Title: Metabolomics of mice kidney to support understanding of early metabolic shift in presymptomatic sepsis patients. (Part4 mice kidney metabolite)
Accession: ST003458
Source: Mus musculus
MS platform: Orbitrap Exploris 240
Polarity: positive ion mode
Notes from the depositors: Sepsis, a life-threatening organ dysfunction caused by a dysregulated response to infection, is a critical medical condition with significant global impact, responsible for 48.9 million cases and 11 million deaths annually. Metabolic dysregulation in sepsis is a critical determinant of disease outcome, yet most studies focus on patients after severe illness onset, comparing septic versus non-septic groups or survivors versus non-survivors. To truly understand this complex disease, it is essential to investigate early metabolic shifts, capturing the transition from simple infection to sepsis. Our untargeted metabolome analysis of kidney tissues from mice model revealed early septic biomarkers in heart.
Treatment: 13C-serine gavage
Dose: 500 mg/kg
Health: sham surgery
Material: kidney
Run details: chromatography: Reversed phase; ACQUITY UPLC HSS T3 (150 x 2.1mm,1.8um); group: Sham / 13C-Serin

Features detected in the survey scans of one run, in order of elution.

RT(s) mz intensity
426 827.433 1.5e6
426 846.166 1.5e6
426 845.867 1.4e6
426 769.243 1.3e6
426 845.967 1.2e6
426 769.335 1.1e6
426 769.061 1.1e6
426 768.970 9.1e5
426 769.426 8.7e5
426 769.608 7.4e5
426 845.765 7.3e5
426 705.223 7.3e5
426 670.700 6.9e5
426 846.368 6.6e5
426 506.830 6.6e5
426 769.516 6.2e5
426 705.141 5.2e5
426 705.056 5.0e5
426 939.739 4.9e5
426 846.667 4.3e5
426 723.401 4.0e5
426 616.388 3.6e5
426 704.971 3.4e5
426 838.426 3.3e5
426 771.151 2.6e5
426 449.276 2.4e5
426 939.629 2.4e5
426 705.558 2.4e5
426 851.462 2.2e5
426 848.065 2.1e5
426 845.668 2.1e5
426 655.065 2.1e5
426 774.054 2.1e5
426 701.388 2.0e5
426 825.212 1.4e6
426 824.962 1.3e6
426 511.328 9.5e5
426 708.933 9.3e5
426 86.096 8.6e5
426 812.941 8.1e5
426 88.021 7.7e5
426 824.712 6.7e5
426 846.469 6.0e5
426 820.464 3.8e5
426 726.434 3.4e5
426 846.566 3.4e5
426 660.171 2.5e5
426 227.128 2.1e5
426 939.516 2.0e5
426 760.001 1.9e5
427 970.771 1.5e6
427 146.118 1.1e6
427 777.419 7.3e5
427 971.521 7.2e5
427 781.043 4.8e5
427 228.232 4.7e5
427 794.239 4.2e5
427 656.373 3.4e5
427 748.417 2.0e5
428 895.092 1.4e6
428 777.219 1.4e6
428 533.341 8.9e5
428 297.158 5.8e5
428 794.039 4.7e5
428 770.431 3.7e5
428 647.348 3.6e5
428 661.866 3.4e5
428 796.108 3.2e5
428 698.906 3.0e5
428 199.180 2.5e5
428 780.917 2.4e5
428 136.022 1.3e5
428 507.318 1.3e6
428 821.460 1.1e6
428 745.410 1.1e6
428 845.917 1.0e6
428 529.300 9.3e5
428 564.281 8.0e5
428 821.207 7.9e5
428 895.294 6.9e5
428 894.290 6.6e5
428 627.689 6.0e5
428 691.532 5.6e5
428 219.138 5.4e5
428 806.619 5.4e5
428 229.143 4.6e5
428 335.134 4.5e5
428 899.085 3.6e5
428 691.818 2.2e5
429 638.691 1.1e6
429 807.453 1.0e6
429 807.203 9.7e5
429 555.354 9.5e5
429 229.227 9.2e5
429 691.389 4.8e5
429 675.767 4.8e5
429 366.176 4.7e5
429 373.090 4.5e5
429 764.856 3.9e5
429 241.141 3.4e5
